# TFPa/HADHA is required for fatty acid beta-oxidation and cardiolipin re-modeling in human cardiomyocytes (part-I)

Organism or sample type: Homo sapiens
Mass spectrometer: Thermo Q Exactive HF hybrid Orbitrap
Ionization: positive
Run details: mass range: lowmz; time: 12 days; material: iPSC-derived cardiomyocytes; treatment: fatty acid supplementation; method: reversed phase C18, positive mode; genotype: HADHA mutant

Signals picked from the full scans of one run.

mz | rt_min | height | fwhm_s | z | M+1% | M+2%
214.1089 | 11.73 | 2.9e5 | 6 | - | - | -
942.8848 | 11.74 | 3.9e5 | 10 | 1 | 82 | 46
256.8207 | 11.74 | 2.0e5 | 6 | - | - | -
947.8395 | 11.74 | 2.0e5 | 6 | - | - | -
206.8940 | 11.74 | 1.9e5 | 5 | - | - | -
383.3671 | 11.74 | 3.8e5 | 3 | 1 | 21 | -
917.8720 | 11.74 | 2.5e5 | 3 | 1 | 26 | -
436.3422 | 11.74 | 2.5e5 | 19 | - | - | -
214.0314 | 11.74 | 1.9e5 | 10 | - | - | -
214.0693 | 11.78 | 2.3e5 | 8 | - | - | -
965.8511 | 11.79 | 1.9e6 | 4 | 1 | 77 | 27
991.8663 | 11.79 | 1.9e6 | 4 | 1 | 67 | 24
939.8349 | 11.79 | 8.4e5 | 4 | 1 | 63 | 23
1056.9901 | 11.79 | 8.4e5 | 4 | 1 | 73 | 38
1030.9741 | 11.79 | 7.8e5 | 4 | 1 | 76 | 29
1071.0051 | 11.79 | 5.1e5 | 4 | 1 | 72 | 28
247.1667 | 11.79 | 2.9e5 | 23 | - | - | -
1018.9724 | 11.79 | 2.6e5 | 4 | - | - | -
908.8644 | 11.79 | 9.7e5 | 3 | 1 | 72 | 20
1017.8826 | 11.79 | 6.1e5 | 6 | 1 | 62 | -
1044.9892 | 11.79 | 4.9e5 | 4 | 1 | 79 | 28
1004.9583 | 11.79 | 3.8e5 | 4 | 1 | 80 | 22
1083.0037 | 11.79 | 2.7e5 | 6 | - | - | -
969.9028 | 11.79 | 2.1e5 | 6 | - | - | -
325.2205 | 11.79 | 1.9e5 | 10 | - | - | -
214.1482 | 11.80 | 2.4e5 | 13 | - | - | -
382.2858 | 11.80 | 2.2e5 | 4 | - | - | -
194.1175 | 11.80 | 1.9e5 | 4 | - | - | -
1012.9263 | 11.81 | 2.6e6 | 5 | 1 | 72 | 31
124.0870 | 11.81 | 2.9e5 | 24 | - | - | -
130.1532 | 11.81 | 2.7e5 | 3 | - | - | -
1019.9761 | 11.81 | 2.5e5 | 2 | - | - | -
135.0838 | 11.81 | 6.5e5 | 12 | - | - | -
213.2324 | 11.82 | 2.3e5 | 3 | - | - | -
214.9525 | 11.82 | 2.2e5 | 4 | - | - | -
968.9010 | 11.83 | 2.7e5 | 4 | - | - | -
303.1469 | 11.86 | 2.4e5 | 10 | - | - | -
1041.9520 | 11.86 | 1.9e5 | 3 | - | - | -
691.4184 | 11.87 | 2.0e5 | 5 | - | - | -
214.1123 | 11.87 | 2.2e5 | 3 | - | - | -
1038.9426 | 11.88 | 2.1e6 | 6 | 1 | 69 | -
1064.9582 | 11.88 | 1.0e6 | 5 | - | - | -
414.2696 | 11.88 | 8.0e5 | 29 | - | - | -
1066.9634 | 11.88 | 4.4e5 | 3 | - | - | -
1044.9003 | 11.88 | 4.2e5 | 7 | - | - | -
1069.9129 | 11.88 | 3.5e5 | 4 | 1 | 70 | -
1109.0190 | 11.89 | 2.2e5 | 4 | 1 | 100 | -
210.3132 | 11.89 | 1.8e5 | 4 | - | - | -
1065.9615 | 11.90 | 9.7e5 | 5 | - | - | -
892.8693 | 11.90 | 8.7e5 | 3 | 1 | 57 | 24
918.8850 | 11.90 | 8.7e5 | 4 | 1 | 52 | 15
866.8538 | 11.90 | 7.7e5 | 3 | 1 | 55 | -
1043.8984 | 11.90 | 5.3e5 | 6 | - | - | -
944.9003 | 11.90 | 5.0e5 | 4 | - | - | -
663.4538 | 11.90 | 4.0e5 | 9 | - | - | -
579.2929 | 11.90 | 3.7e5 | 18 | - | - | -
897.8235 | 11.90 | 3.5e5 | 3 | 1 | 64 | -
923.8397 | 11.90 | 3.1e5 | 3 | 1 | 49 | -
214.1088 | 11.90 | 3.0e5 | 8 | - | - | -
871.8079 | 11.90 | 2.6e5 | 3 | - | - | -
602.5176 | 11.90 | 2.2e5 | 5 | - | - | -
359.0998 | 11.90 | 2.1e5 | 5 | - | - | -
1135.0333 | 11.90 | 2.1e5 | 2 | - | - | -
963.9494 | 11.90 | 2.0e5 | 2 | - | - | -
217.9691 | 11.90 | 1.9e5 | 5 | - | - | -
1091.9755 | 11.91 | 3.1e5 | 6 | - | - | -
214.0740 | 11.92 | 5.3e5 | 41 | - | - | -
778.7429 | 11.92 | 3.8e5 | 3 | 1 | 71 | -
256.8206 | 11.92 | 3.1e5 | 9 | - | - | -
970.9158 | 11.92 | 2.9e5 | 4 | - | - | -
945.9028 | 11.92 | 2.7e5 | 5 | - | - | -
752.7283 | 11.93 | 1.6e6 | 4 | 1 | 62 | 18
214.1018 | 11.93 | 1.0e6 | 24 | - | - | -
1090.9723 | 11.93 | 5.3e5 | 5 | - | - | -
757.6837 | 11.93 | 3.8e5 | 3 | 1 | 70 | -
537.3947 | 11.93 | 2.1e5 | 9 | - | - | -
190.0501 | 11.94 | 2.0e5 | 6 | - | - | -
750.5583 | 11.94 | 3.0e5 | 12 | - | - | -
218.0845 | 11.94 | 2.6e5 | 4 | - | - | -
971.9191 | 11.94 | 2.3e5 | 3 | - | - | -
130.1614 | 11.95 | 7.0e5 | 4 | - | - | -
993.8825 | 11.97 | 1.1e6 | 3 | 1 | 73 | 18
1019.8981 | 11.97 | 7.9e5 | 3 | 1 | 65 | 23
279.1449 | 11.97 | 6.9e5 | 15 | - | - | -
1059.0053 | 11.97 | 6.6e5 | 4 | 1 | 75 | 34
967.8669 | 11.97 | 5.5e5 | 3 | 1 | 61 | -
149.0303 | 11.97 | 4.1e5 | 13 | - | - | -
1085.0206 | 11.97 | 4.1e5 | 4 | 1 | 95 | -
996.9330 | 11.97 | 3.8e5 | 3 | 1 | 56 | -
1073.0210 | 11.97 | 3.8e5 | 4 | 1 | 65 | -
1099.0358 | 11.97 | 3.5e5 | 2 | 1 | 55 | -
856.7907 | 11.97 | 3.0e5 | 3 | 1 | 64 | -
281.8430 | 11.97 | 2.0e5 | 3 | - | - | -
214.0776 | 11.98 | 1.3e6 | 126 | - | - | -
214.0801 | 11.98 | 1.2e6 | 16 | - | - | -
217.0886 | 11.98 | 9.0e5 | 71 | - | - | -
214.1465 | 11.98 | 2.2e5 | 6 | - | - | -
210.3153 | 11.98 | 1.9e5 | 2 | - | - | -
1032.9899 | 11.99 | 3.0e5 | 3 | 1 | 91 | -
1047.0041 | 11.99 | 2.1e5 | 2 | 1 | 64 | -
962.9113 | 11.99 | 2.5e6 | 3 | 1 | 66 | 27
1041.9607 | 11.99 | 7.0e5 | 6 | - | - | -
936.8959 | 11.99 | 5.8e5 | 3 | 1 | 77 | 27
132.1383 | 12.01 | 1.1e6 | 10 | - | - | -
1045.9137 | 12.02 | 2.6e5 | 2 | 1 | 64 | -
135.0838 | 12.02 | 6.3e5 | 10 | - | - | -
130.1545 | 12.02 | 2.3e5 | 3 | - | - | -
1040.9568 | 12.03 | 8.7e5 | 6 | - | - | -
1067.9660 | 12.03 | 6.9e5 | 7 | - | - | -
952.8732 | 12.03 | 2.5e5 | 2 | - | - | -
647.6338 | 12.03 | 2.1e5 | 2 | - | - | -
946.9163 | 12.04 | 1.0e6 | 2 | 1 | 77 | 22
920.9007 | 12.04 | 4.8e5 | 3 | 1 | 82 | -
269.2262 | 12.04 | 4.0e5 | 10 | 1 | 19 | -
972.9315 | 12.04 | 2.7e5 | 2 | 1 | 92 | -
951.8693 | 12.04 | 2.2e5 | 2 | - | - | -
1071.9161 | 12.04 | 1.9e5 | 3 | - | - | -
254.8238 | 12.05 | 2.2e5 | 4 | - | - | -
214.1455 | 12.07 | 2.4e5 | 3 | - | - | -
369.3516 | 12.08 | 2.7e6 | 2 | 1 | 29 | -
1016.9580 | 12.08 | 2.0e6 | 3 | 1 | 81 | 24
1066.9612 | 12.08 | 9.0e5 | 7 | - | - | -
1042.9728 | 12.08 | 8.2e5 | 2 | 1 | 67 | 35
780.7596 | 12.08 | 7.4e5 | 2 | 1 | 58 | -
1092.9741 | 12.08 | 5.3e5 | 6 | 1 | 90 | -
1118.9847 | 12.08 | 3.5e5 | 6 | 1 | 73 | -
1068.9855 | 12.08 | 3.5e5 | 4 | - | - | -
793.6856 | 12.08 | 3.1e5 | 3 | 1 | 65 | -
130.1531 | 12.08 | 2.8e5 | 4 | - | - | -
1087.0350 | 12.08 | 2.7e5 | 3 | - | - | -
1138.0325 | 12.08 | 2.2e5 | 2 | - | - | -
1061.0197 | 12.08 | 1.8e5 | 2 | - | - | -
990.9423 | 12.09 | 1.4e6 | 3 | 1 | 87 | 29
149.0301 | 12.09 | 3.5e5 | 11 | - | - | -
965.9291 | 12.09 | 2.9e5 | 2 | - | - | -
995.8978 | 12.09 | 2.6e5 | 3 | - | - | -
1021.9117 | 12.09 | 2.4e5 | 2 | 1 | 80 | -
214.1088 | 12.10 | 2.9e5 | 12 | - | - | -
214.0667 | 12.10 | 2.1e5 | 2 | - | - | -
256.8207 | 12.12 | 3.3e5 | 14 | - | - | -
1069.9918 | 12.12 | 3.2e5 | 3 | - | - | -
533.4424 | 12.12 | 2.0e5 | 2 | - | - | -
974.9456 | 12.12 | 3.1e5 | 2 | 1 | 76 | -
279.1359 | 12.12 | 3.1e5 | 48 | - | - | -
948.9317 | 12.12 | 3.0e5 | 2 | 1 | 78 | -
1120.9997 | 12.14 | 1.9e5 | 3 | - | - | -
137.0710 | 12.14 | 1.9e5 | 17 | - | - | -
130.1534 | 12.14 | 3.6e5 | 9 | - | - | -
214.0705 | 12.15 | 3.5e5 | 8 | - | - | -
1071.0031 | 12.15 | 3.1e5 | 3 | 1 | 50 | -
1044.9879 | 12.16 | 2.9e5 | 3 | 1 | 89 | -
1094.9846 | 12.17 | 4.3e5 | 5 | 1 | 81 | -
282.1676 | 12.17 | 2.3e5 | 2 | - | - | -
352.2483 | 12.17 | 2.2e6 | 60 | - | - | -
279.1772 | 12.17 | 7.6e5 | 53 | - | - | -
532.4393 | 12.17 | 7.6e5 | 15 | - | - | -
480.3957 | 12.17 | 5.5e5 | 42 | - | - | -
419.3154 | 12.17 | 5.1e5 | 12 | 1 | 29 | -
415.2115 | 12.17 | 2.4e5 | 2 | - | - | -
214.9546 | 12.17 | 2.2e5 | 4 | - | - | -
465.3763 | 12.17 | 2.2e5 | 3 | - | - | -
515.4125 | 12.17 | 2.1e5 | 2 | - | - | -
494.4108 | 12.17 | 1.9e5 | 3 | - | - | -
369.3518 | 12.18 | 7.2e5 | 3 | 1 | 31 | -
1092.9697 | 12.19 | 4.6e5 | 2 | - | - | -
367.3360 | 12.19 | 1.9e5 | 3 | - | - | -
214.0309 | 12.20 | 2.1e5 | 11 | - | - | -
315.2103 | 12.21 | 2.5e5 | 12 | - | - | -
664.4572 | 12.21 | 2.1e5 | 5 | - | - | -
520.4362 | 12.21 | 1.9e5 | 3 | - | - | -
130.1616 | 12.21 | 7.7e5 | 4 | - | - | -
121.0285 | 12.21 | 6.1e5 | 57 | - | - | -
132.1657 | 12.21 | 2.6e5 | 5 | - | - | -
214.1014 | 12.22 | 1.1e6 | 19 | - | - | -
216.0945 | 12.22 | 8.3e5 | 72 | - | - | -
214.0658 | 12.22 | 2.3e5 | 7 | - | - | -
210.3124 | 12.22 | 1.9e5 | 9 | - | - | -
217.9687 | 12.22 | 1.8e5 | 21 | - | - | -
214.1087 | 12.23 | 2.6e5 | 3 | - | - | -
214.0999 | 12.24 | 1.1e6 | 17 | - | - | -
135.0838 | 12.24 | 6.3e5 | 8 | - | - | -
160.0228 | 12.24 | 5.1e5 | 61 | - | - | -
338.3416 | 12.24 | 5.5e5 | 31 | 1 | 28 | -
254.8239 | 12.24 | 2.1e5 | 3 | - | - | -
602.5172 | 12.25 | 2.4e5 | 4 | - | - | -
371.3155 | 12.26 | 2.6e5 | 13 | - | - | -
132.1657 | 12.27 | 2.7e5 | 4 | - | - | -
213.2293 | 12.27 | 2.4e5 | 3 | - | - | -
142.9964 | 12.27 | 2.0e5 | 3 | - | - | -
130.1623 | 12.29 | 9.7e5 | 2 | - | - | -
1043.9894 | 12.30 | 2.3e5 | 2 | - | - | -
1042.9887 | 12.30 | 1.9e5 | 2 | - | - | -
367.3358 | 12.31 | 8.3e5 | 3 | 1 | 24 | -
130.1534 | 12.31 | 3.2e5 | 4 | - | - | -
382.2857 | 12.31 | 2.4e5 | 9 | - | - | -
159.0111 | 12.32 | 1.6e6 | 64 | - | - | -
167.0339 | 12.32 | 1.4e6 | 39 | 1 | 12 | -
1101.0076 | 12.32 | 3.9e5 | 2 | 1 | 103 | -
315.2312 | 12.32 | 2.4e5 | 9 | - | - | -
201.0581 | 12.32 | 2.4e5 | 3 | - | - | -
279.1448 | 12.32 | 5.6e5 | 26 | - | - | -
450.3582 | 12.32 | 2.9e5 | 4 | - | - | -
506.4205 | 12.32 | 2.2e5 | 3 | - | - | -
195.1858 | 12.34 | 2.0e5 | 5 | - | - | -
144.1383 | 12.34 | 2.0e5 | 5 | - | - | -
1129.0983 | 12.34 | 1.8e6 | 2 | 1 | 83 | 37
1101.0670 | 12.34 | 4.6e5 | 3 | 1 | 102 | -
1072.0161 | 12.34 | 4.0e5 | 2 | 1 | 71 | -
243.2107 | 12.34 | 3.9e5 | 2 | - | - | -
161.1324 | 12.34 | 3.6e5 | 2 | - | - | -
175.1482 | 12.34 | 2.7e5 | 2 | - | - | -
1087.0485 | 12.34 | 2.6e5 | 2 | - | - | -
213.2320 | 12.34 | 2.2e5 | 3 | - | - | -
214.9520 | 12.34 | 2.0e5 | 3 | - | - | -
149.0302 | 12.37 | 4.1e5 | 9 | - | - | -
142.0040 | 12.37 | 2.4e5 | 9 | - | - | -
214.1010 | 12.39 | 1.1e6 | 9 | - | - | -
253.2406 | 12.39 | 1.8e5 | 7 | - | - | -
301.1946 | 12.40 | 3.9e5 | 38 | - | - | -
131.1562 | 12.40 | 3.4e5 | 14 | - | - | -
159.0304 | 12.41 | 7.1e5 | 60 | - | - | -
241.2222 | 12.42 | 1.8e5 | 4 | - | - | -
226.2123 | 12.42 | 2.5e5 | 4 | - | - | -
149.0178 | 12.43 | 4.4e5 | 4 | - | - | -
663.4538 | 12.43 | 2.6e5 | 3 | - | - | -
214.9546 | 12.43 | 2.6e5 | 5 | - | - | -
217.9667 | 12.44 | 1.9e5 | 11 | - | - | -
210.3147 | 12.45 | 1.9e5 | 8 | - | - | -
464.3734 | 12.45 | 7.3e5 | 55 | - | - | -
214.1015 | 12.46 | 1.1e6 | 14 | - | - | -
493.4083 | 12.46 | 9.6e5 | 50 | - | - | -
130.1614 | 12.46 | 8.6e5 | 2 | - | - | -
213.2305 | 12.46 | 2.3e5 | 6 | - | - | -
262.0505 | 12.47 | 2.5e5 | 18 | - | - | -
371.3155 | 12.47 | 2.3e5 | 7 | - | - | -
158.1539 | 12.47 | 2.2e5 | 15 | - | - | -
196.8652 | 12.47 | 2.0e5 | 2 | - | - | -
130.1533 | 12.47 | 3.9e5 | 7 | - | - | -
214.1086 | 12.49 | 3.0e5 | 6 | - | - | -
432.2378 | 12.49 | 2.0e5 | 3 | - | - | -
142.9964 | 12.49 | 1.8e5 | 4 | - | - | -
335.8688 | 12.49 | 2.9e5 | 13 | - | - | -
265.1437 | 12.50 | 6.4e5 | 53 | - | - | -
239.2247 | 12.51 | 6.2e5 | 37 | - | - | -
214.1455 | 12.51 | 2.1e5 | 12 | - | - | -
225.2092 | 12.52 | 2.1e6 | 41 | - | - | -
381.2831 | 12.52 | 1.7e6 | 51 | - | - | -
338.2327 | 12.52 | 1.1e6 | 54 | - | - | -
153.1387 | 12.52 | 3.5e5 | 28 | - | - | -
371.2404 | 12.52 | 2.9e5 | 19 | - | - | -
214.0332 | 12.52 | 2.4e5 | 28 | - | - | -
210.0841 | 12.52 | 5.7e5 | 4 | - | - | -
353.2519 | 12.52 | 5.0e5 | 54 | - | - | -
450.3579 | 12.52 | 3.2e5 | 11 | - | - | -
254.8239 | 12.52 | 3.0e5 | 18 | - | - | -
130.1534 | 12.53 | 4.2e5 | 14 | - | - | -
279.1411 | 12.54 | 6.7e5 | 61 | - | - | -
146.1541 | 12.54 | 2.0e5 | 2 | - | - | -
219.0476 | 12.54 | 7.2e5 | 64 | - | - | -
368.2702 | 12.54 | 5.6e5 | 40 | - | - | -
132.1658 | 12.54 | 2.7e5 | 6 | - | - | -
339.2363 | 12.55 | 2.5e5 | 4 | - | - | -
214.9555 | 12.55 | 1.8e5 | 3 | - | - | -
369.3518 | 12.56 | 6.2e5 | 3 | 1 | 27 | -
501.4083 | 12.57 | 2.2e5 | 3 | - | - | -
135.0838 | 12.57 | 6.2e5 | 9 | - | - | -
256.8206 | 12.57 | 4.1e5 | 12 | - | - | -
201.0582 | 12.57 | 2.2e5 | 6 | - | - | -
195.1859 | 12.58 | 2.0e5 | 6 | - | - | -
214.1088 | 12.59 | 2.4e5 | 3 | - | - | -
502.3162 | 12.59 | 2.0e5 | 3 | - | - | -
342.1916 | 12.60 | 1.8e5 | 3 | - | - | -
214.0801 | 12.60 | 1.2e6 | 18 | - | - | -
167.1543 | 12.60 | 1.9e5 | 6 | - | - | -
214.0308 | 12.61 | 2.3e5 | 8 | - | - | -
243.0194 | 12.62 | 3.4e5 | 29 | - | - | -
214.0707 | 12.62 | 3.0e5 | 5 | - | - | -
750.5581 | 12.62 | 2.8e5 | 12 | - | - | -
190.0500 | 12.62 | 1.9e5 | 2 | - | - | -
130.1644 | 12.63 | 4.9e5 | 7 | - | - | -
218.0845 | 12.64 | 2.8e5 | 11 | - | - | -
236.1675 | 12.64 | 2.2e5 | 3 | - | - | -
277.9105 | 12.65 | 7.5e5 | 8 | - | - | -
345.8976 | 12.65 | 3.4e5 | 6 | - | - | -
226.2122 | 12.65 | 2.6e5 | 3 | - | - | -
315.2102 | 12.65 | 2.0e5 | 2 | - | - | -
156.1132 | 12.66 | 1.5e6 | 66 | - | - | -
323.1966 | 12.66 | 9.4e5 | 60 | 1 | 20 | -
125.1074 | 12.66 | 7.6e5 | 63 | - | - | -
227.2064 | 12.66 | 7.3e5 | 42 | - | - | -
283.2746 | 12.66 | 6.3e5 | 55 | 1 | 11 | -
214.1087 | 12.66 | 2.8e5 | 5 | - | - | -
602.5175 | 12.66 | 2.2e5 | 4 | - | - | -
214.0655 | 12.66 | 2.1e5 | 3 | - | - | -
214.1489 | 12.66 | 2.0e5 | 9 | - | - | -
144.1748 | 12.67 | 1.2e6 | 64 | - | - | -
139.1230 | 12.67 | 7.5e5 | 65 | - | - | -
435.3219 | 12.67 | 5.3e5 | 23 | - | - | -
149.0307 | 12.67 | 2.8e5 | 1 | - | - | -
213.2291 | 12.67 | 2.0e5 | 4 | - | - | -
214.9557 | 12.67 | 1.8e5 | 4 | - | - | -
413.2663 | 12.67 | 2.7e6 | 12 | 1 | 26 | 5
132.1383 | 12.67 | 1.7e6 | 41 | - | - | -
129.1023 | 12.67 | 9.8e5 | 5 | - | - | -
403.8565 | 12.67 | 1.9e5 | 3 | - | - | -
314.7794 | 12.67 | 1.8e5 | 4 | - | - | -
449.3374 | 12.67 | 1.8e5 | 2 | - | - | -
206.8939 | 12.68 | 3.6e5 | 2 | - | - | -
537.3948 | 12.68 | 2.2e5 | 4 | - | - | -
214.9523 | 12.68 | 2.1e5 | 6 | - | - | -
156.1132 | 12.69 | 2.0e6 | 6 | 1 | 8 | -
218.9199 | 12.69 | 4.8e5 | 3 | - | - | -
579.2927 | 12.69 | 3.0e5 | 6 | - | - | -
410.8564 | 12.69 | 2.8e5 | 2 | - | - | -
284.9103 | 12.69 | 2.6e5 | 2 | - | - | -
342.8691 | 12.69 | 2.2e5 | 2 | - | - | -
165.1136 | 12.69 | 1.9e5 | 3 | - | - | -
216.9227 | 12.69 | 1.7e6 | 3 | - | - | -
247.1667 | 12.69 | 1.7e6 | 3 | 1 | 13 | -
362.9266 | 12.69 | 1.5e6 | 2 | - | - | -
430.9140 | 12.69 | 1.2e6 | 2 | - | - | -
352.8977 | 12.69 | 8.1e5 | 2 | - | - | -
178.0952 | 12.69 | 8.0e5 | 3 | - | - | -
158.9641 | 12.69 | 7.8e5 | 3 | - | - | -
429.2402 | 12.69 | 7.8e5 | 2 | 1 | 31 | -
294.9391 | 12.69 | 7.5e5 | 2 | - | - | -
420.8851 | 12.69 | 6.9e5 | 2 | - | - | -
488.8727 | 12.69 | 6.7e5 | 2 | - | - | -
498.9013 | 12.69 | 6.2e5 | 2 | - | - | -
566.8889 | 12.69 | 4.5e5 | 1 | - | - | -
540.8889 | 12.69 | 2.9e5 | 1 | - | - | -
217.1048 | 12.69 | 2.6e5 | 3 | - | - | -
472.9017 | 12.69 | 2.5e5 | 1 | - | - | -
354.8946 | 12.69 | 2.2e5 | 2 | - | - | -
422.8818 | 12.69 | 2.0e5 | 2 | - | - | -
243.9417 | 12.69 | 2.0e5 | 5 | - | - | -
413.8850 | 12.69 | 1.9e5 | 2 | - | - | -
317.1151 | 12.70 | 2.3e6 | 3 | 1 | 18 | -
242.1207 | 12.70 | 1.1e6 | 3 | 1 | 8 | -
252.0457 | 12.70 | 3.8e5 | 10 | - | - | -
185.1150 | 12.70 | 2.1e5 | 12 | - | - | -
300.1447 | 12.71 | 1.6e6 | 4 | - | - | -
187.0576 | 12.71 | 1.2e6 | 3 | 1 | 18 | 4
258.0977 | 12.71 | 6.3e5 | 5 | - | - | -
420.9684 | 12.71 | 3.8e5 | 2 | - | - | -
258.1155 | 12.71 | 2.1e5 | 2 | - | - | -
488.9557 | 12.71 | 1.9e5 | 2 | - | - | -
146.1653 | 12.72 | 1.6e6 | 2 | - | - | -
284.9935 | 12.72 | 7.6e5 | 2 | - | - | -
198.9566 | 12.72 | 7.1e5 | 2 | - | - | -
129.1387 | 12.72 | 2.1e5 | 2 | - | - | -
352.9810 | 12.72 | 2.1e5 | 2 | - | - | -
218.1207 | 12.72 | 2.1e5 | 3 | - | - | -
164.9206 | 12.72 | 6.0e5 | 4 | - | - | -
264.9283 | 12.72 | 4.1e5 | 3 | - | - | -
214.0705 | 12.73 | 2.2e5 | 5 | - | - | -
362.9264 | 12.75 | 6.1e5 | 3 | - | - | -
420.8852 | 12.75 | 2.8e5 | 4 | - | - | -
258.1500 | 12.75 | 2.5e5 | 6 | - | - | -
488.8724 | 12.75 | 2.4e5 | 3 | - | - | -
135.0838 | 12.75 | 3.5e5 | 10 | - | - | -
131.1624 | 12.80 | 1.1e6 | 9 | - | - | -
156.1132 | 12.84 | 8.0e5 | 7 | - | - | -
149.0235 | 12.86 | 2.3e6 | 3 | - | - | -
198.1768 | 12.90 | 2.2e5 | 18 | - | - | -
149.0234 | 12.92 | 1.7e6 | 6 | - | - | -
156.1132 | 12.95 | 6.8e5 | 2 | - | - | -
